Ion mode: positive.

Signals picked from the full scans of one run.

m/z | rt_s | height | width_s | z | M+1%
149.936 | 620 | 2.5e1 | 13 | - | -
108.964 | 620 | 1.6e1 | 17 | - | -
100.264 | 620 | 1.1e1 | 10 | - | -
341.269 | 621 | 1.8e1 | 14 | - | -
171.148 | 621 | 1.0e1 | 13 | - | -
159.971 | 622 | 1.7e1 | 12 | - | -
192.178 | 622 | 1.2e1 | 9 | - | -
146.953 | 622 | 1.0e1 | 5 | - | -
100.197 | 622 | 8.0e0 | 5 | - | -
154.966 | 623 | 3.0e1 | 11 | - | -
313.904 | 623 | 1.8e1 | 9 | - | -
158.002 | 623 | 1.5e1 | 7 | - | -
250.862 | 623 | 1.3e1 | 14 | - | -
255.855 | 623 | 7.5e0 | 7 | - | -
182.963 | 624 | 2.6e1 | 9 | - | -
429.200 | 624 | 1.4e1 | 7 | - | -
306.886 | 624 | 9.7e0 | 7 | - | -
183.921 | 625 | 2.1e1 | 11 | - | -
153.956 | 625 | 1.7e1 | 11 | - | -
142.967 | 626 | 1.9e1 | 9 | - | -
185.986 | 626 | 1.5e1 | 14 | - | -
121.956 | 626 | 8.1e0 | 16 | - | -
128.950 | 627 | 2.2e1 | 28 | - | -
109.969 | 627 | 1.5e1 | 21 | - | -
185.981 | 627 | 1.5e1 | 11 | - | -
144.966 | 627 | 1.3e1 | 8 | - | -
287.852 | 627 | 7.1e0 | 9 | - | -
181.924 | 629 | 2.8e1 | 48 | - | -
119.957 | 629 | 1.8e1 | 53 | - | -
189.926 | 629 | 1.5e1 | 17 | - | -
124.961 | 629 | 1.4e1 | 11 | - | -
281.050 | 629 | 1.0e1 | 6 | - | -
140.951 | 632 | 3.8e1 | 37 | - | -
100.959 | 632 | 2.3e1 | 13 | - | -
184.926 | 632 | 2.3e1 | 22 | - | -
185.922 | 633 | 3.1e1 | 13 | - | -
130.965 | 633 | 1.9e1 | 13 | - | -
101.829 | 633 | 6.1e0 | 10 | - | -
114.966 | 634 | 3.3e1 | 12 | - | -
253.218 | 634 | 1.4e1 | 7 | - | -
170.099 | 634 | 6.1e0 | 7 | - | -
113.013 | 634 | 6.1e0 | 9 | - | -
402.791 | 634 | 4.1e0 | 11 | - | -
154.965 | 635 | 3.2e1 | 13 | - | -
101.071 | 635 | 2.1e1 | 4 | - | -
158.002 | 635 | 1.6e1 | 8 | - | -
297.082 | 635 | 1.6e1 | 9 | - | -
252.863 | 635 | 1.0e1 | 8 | - | -
241.882 | 636 | 3.4e1 | 34 | - | -
178.991 | 636 | 1.9e1 | 24 | - | -
106.903 | 636 | 9.1e0 | 13 | - | -
174.955 | 636 | 7.1e0 | 12 | - | -
243.881 | 637 | 4.2e1 | 14 | - | -
223.987 | 637 | 1.1e1 | 6 | - | -
211.425 | 637 | 8.1e0 | 15 | - | -
144.993 | 637 | 8.1e0 | 8 | - | -
275.896 | 637 | 5.1e0 | 4 | - | -
260.881 | 638 | 1.1e1 | 14 | - | -
128.954 | 639 | 2.2e1 | 5 | - | -
101.069 | 639 | 1.8e1 | 9 | - | -
100.807 | 639 | 8.1e0 | 8 | - | -
147.939 | 640 | 3.1e1 | 26 | - | -
100.843 | 640 | 8.6e0 | 7 | - | -
283.850 | 640 | 8.1e0 | 11 | - | -
100.092 | 640 | 7.1e0 | 6 | - | -
195.995 | 640 | 6.1e0 | 8 | - | -
297.077 | 641 | 1.9e1 | 6 | - | -
267.891 | 641 | 1.3e1 | 8 | - | -
119.958 | 642 | 1.8e1 | 10 | - | -
250.859 | 642 | 1.5e1 | 6 | - | -
291.886 | 642 | 1.5e1 | 6 | - | -
149.025 | 642 | 1.2e1 | 7 | - | -
202.425 | 642 | 9.1e0 | 8 | - | -
100.188 | 642 | 6.1e0 | 7 | - | -
149.932 | 643 | 2.4e1 | 8 | - | -
181.928 | 643 | 1.8e1 | 17 | - | -
158.003 | 643 | 1.4e1 | 8 | - | -
159.966 | 643 | 1.0e1 | 8 | - | -
182.962 | 644 | 3.1e1 | 17 | - | -
189.930 | 644 | 1.5e1 | 15 | - | -
111.968 | 644 | 1.3e1 | 20 | - | -
101.543 | 644 | 4.6e0 | 8 | - | -
108.960 | 645 | 2.1e1 | 12 | - | -
244.885 | 645 | 1.1e1 | 14 | - | -
100.282 | 645 | 8.1e0 | 6 | - | -
146.959 | 645 | 5.1e0 | 9 | - | -
111.520 | 646 | 2.2e1 | 9 | - | -
113.014 | 646 | 1.7e1 | 5 | - | -
124.958 | 646 | 1.7e1 | 7 | - | -
293.893 | 646 | 1.0e1 | 6 | - | -
282.221 | 646 | 7.1e0 | 7 | - | -
155.968 | 646 | 6.1e0 | 10 | - | -
100.311 | 647 | 9.1e0 | 9 | - | -
313.904 | 647 | 9.1e0 | 5 | - | -
215.883 | 647 | 7.6e0 | 8 | - | -
245.879 | 648 | 2.4e1 | 11 | - | -
183.965 | 648 | 5.1e0 | 6 | - | -
142.989 | 649 | 2.4e1 | 10 | - | -
185.923 | 651 | 2.1e1 | 17 | - | -
116.969 | 651 | 1.9e1 | 6 | - | -
156.992 | 651 | 1.6e1 | 18 | - | -
284.909 | 652 | 1.4e1 | 13 | - | -
100.162 | 652 | 9.1e0 | 6 | - | -
100.764 | 652 | 8.1e0 | 9 | - | -
178.989 | 653 | 2.0e1 | 8 | - | -
281.051 | 653 | 2.0e1 | 11 | - | -
223.063 | 653 | 1.2e1 | 14 | - | -
295.890 | 653 | 6.8e0 | 7 | - | -
112.958 | 654 | 2.1e1 | 28 | - | -
110.975 | 654 | 9.7e0 | 10 | - | -
171.149 | 654 | 9.1e0 | 13 | - | -
110.015 | 654 | 6.1e0 | 8 | - | -
389.826 | 654 | 5.1e0 | 9 | - | -
187.924 | 655 | 3.6e1 | 49 | - | -
241.883 | 655 | 3.2e1 | 23 | - | -
119.957 | 655 | 2.5e1 | 5 | - | -
121.952 | 655 | 5.4e0 | 8 | - | -
125.966 | 656 | 2.5e1 | 21 | - | -
153.128 | 656 | 1.7e1 | 6 | - | -
182.964 | 657 | 3.2e1 | 12 | - | -
181.924 | 657 | 2.1e1 | 14 | - | -
133.928 | 657 | 9.2e0 | 10 | - | -
186.922 | 658 | 2.1e1 | 9 | - | -
165.983 | 658 | 1.0e1 | 5 | - | -
174.955 | 659 | 1.1e1 | 10 | - | -
281.252 | 659 | 8.1e0 | 10 | - | -
188.979 | 659 | 8.1e0 | 10 | - | -
184.928 | 660 | 2.1e1 | 31 | - | -
236.947 | 660 | 5.1e0 | 6 | - | -
250.860 | 661 | 1.7e1 | 11 | - | -
109.970 | 661 | 1.6e1 | 38 | - | -
252.860 | 661 | 1.6e1 | 6 | - | -
223.058 | 661 | 1.2e1 | 6 | - | -
260.885 | 661 | 9.3e0 | 7 | - | -
102.128 | 661 | 7.1e0 | 8 | - | -
101.071 | 662 | 2.6e1 | 32 | - | -
153.958 | 662 | 1.9e1 | 37 | - | -
178.994 | 662 | 1.2e1 | 6 | - | -
118.960 | 662 | 1.0e1 | 23 | - | -
149.025 | 662 | 9.1e0 | 8 | - | -
112.518 | 663 | 1.4e1 | 26 | - | -
130.965 | 663 | 1.3e1 | 42 | - | -
183.924 | 663 | 1.2e1 | 23 | - | -
100.358 | 663 | 1.0e1 | 15 | - | -
179.069 | 663 | 1.0e1 | 13 | - | -
159.963 | 663 | 7.7e0 | 9 | - | -
392.281 | 663 | 5.1e0 | 12 | - | -
102.507 | 664 | 2.4e1 | 35 | - | -
176.955 | 664 | 8.1e0 | 17 | - | -
131.972 | 664 | 5.9e0 | 10 | - | -
112.513 | 664 | 5.1e0 | 7 | - | -
101.038 | 664 | 4.8e0 | 14 | - | -
170.099 | 664 | 4.1e0 | 18 | - | -
142.985 | 665 | 2.5e1 | 11 | - | -
100.959 | 665 | 2.4e1 | 17 | - | -
184.923 | 665 | 1.7e1 | 9 | - | -
313.908 | 665 | 1.1e1 | 19 | - | -
101.372 | 665 | 9.7e0 | 4 | - | -
155.003 | 666 | 1.0e1 | 16 | - | -
142.960 | 666 | 9.1e0 | 11 | - | -
195.997 | 666 | 5.1e0 | 8 | - | -
124.961 | 667 | 1.9e1 | 23 | - | -
106.909 | 667 | 1.3e1 | 16 | - | -
110.975 | 667 | 1.0e1 | 14 | - | -
161.966 | 667 | 8.1e0 | 10 | - | -
126.971 | 668 | 8.8e0 | 8 | - | -
106.519 | 668 | 4.1e0 | 10 | - | -
185.919 | 669 | 1.7e1 | 7 | - | -
281.050 | 669 | 1.0e1 | 11 | - | -
100.743 | 669 | 5.1e0 | 9 | - | -
108.515 | 670 | 1.4e1 | 44 | - | -
183.924 | 670 | 1.4e1 | 8 | - | -
111.967 | 670 | 1.0e1 | 17 | - | -
101.606 | 670 | 4.1e0 | 9 | - | -
100.101 | 670 | 4.1e0 | 9 | - | -
103.964 | 671 | 1.5e1 | 24 | - | -
113.014 | 671 | 1.2e1 | 8 | - | -
265.864 | 671 | 8.0e0 | 10 | - | -
776.519 | 671 | 3.0e0 | 11 | - | -
189.929 | 672 | 1.3e1 | 7 | - | -
111.520 | 672 | 1.3e1 | 8 | - | -
109.513 | 672 | 9.1e0 | 19 | - | -
102.953 | 672 | 8.1e0 | 9 | - | -
712.558 | 672 | 5.1e0 | 8 | - | -
482.824 | 672 | 4.1e0 | 10 | - | -
291.880 | 673 | 2.2e1 | 9 | - | -
244.881 | 673 | 1.1e1 | 9 | - | -
285.900 | 673 | 8.7e0 | 8 | - | -
147.937 | 674 | 2.8e1 | 18 | - | -
267.889 | 674 | 1.3e1 | 8 | - | -
179.067 | 674 | 8.1e0 | 6 | - | -
146.957 | 674 | 7.8e0 | 5 | - | -
135.970 | 675 | 2.6e1 | 79 | - | -
133.929 | 675 | 9.1e0 | 6 | - | -
153.961 | 676 | 1.8e1 | 14 | - | -
149.025 | 676 | 1.3e1 | 8 | - | -
140.951 | 677 | 2.2e1 | 6 | - | -
128.949 | 677 | 1.0e1 | 8 | - | -
100.426 | 678 | 7.4e0 | 6 | - | -
100.407 | 680 | 1.0e1 | 8 | - | -
